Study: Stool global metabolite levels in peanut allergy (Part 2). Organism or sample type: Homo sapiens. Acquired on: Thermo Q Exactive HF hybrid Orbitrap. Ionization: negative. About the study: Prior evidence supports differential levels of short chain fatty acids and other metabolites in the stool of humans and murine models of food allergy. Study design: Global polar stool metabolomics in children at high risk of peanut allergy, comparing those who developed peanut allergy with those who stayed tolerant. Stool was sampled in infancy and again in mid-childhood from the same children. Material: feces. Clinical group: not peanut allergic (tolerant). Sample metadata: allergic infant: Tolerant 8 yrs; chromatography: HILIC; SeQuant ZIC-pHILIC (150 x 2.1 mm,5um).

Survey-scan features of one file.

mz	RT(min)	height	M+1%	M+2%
129.055	19.23	5.9e4	-	-
145.128	19.26	1.8e5	-	-
147.102	19.26	6.2e4	-	-
145.066	19.28	2.6e5	6	-
171.138	19.28	7.1e4	-	-
89.008	19.28	6.1e4	-	-
291.204	19.32	6.2e4	-	-
105.935	19.32	5.5e4	-	-
143.071	19.32	5.0e4	-	-
313.186	19.34	2.6e5	-	-
153.112	19.34	1.9e5	-	-
230.075	19.34	1.7e5	8	-
101.023	19.34	7.2e4	-	-
419.150	19.34	7.0e4	-	-
89.039	19.34	6.1e4	-	-
169.098	19.34	5.3e4	-	-
353.178	19.38	4.6e4	-	-
219.066	19.40	1.2e5	5	-
145.065	19.40	1.2e5	-	-
319.063	19.40	1.0e5	-	-
166.054	19.40	9.3e4	-	-
146.095	19.40	9.1e4	-	-
203.088	19.40	8.9e4	-	-
114.055	19.42	6.6e4	-	-
129.055	19.44	7.0e4	-	-
128.034	19.44	4.5e4	-	-
291.055	19.46	9.7e4	-	-
164.071	19.46	6.9e4	-	-
117.018	19.50	6.0e4	-	-
91.039	19.52	1.2e5	-	-
96.959	19.52	4.6e4	-	-
285.038	19.52	4.5e4	-	-
121.029	19.54	1.6e5	6	-
165.055	19.54	5.2e4	-	-
94.963	19.54	5.0e4	-	-
357.027	19.56	5.8e4	6	-
88.039	19.59	3.1e5	-	-
76.969	19.59	5.4e4	-	-
117.018	19.67	5.8e4	-	-
105.935	19.69	5.3e4	-	-
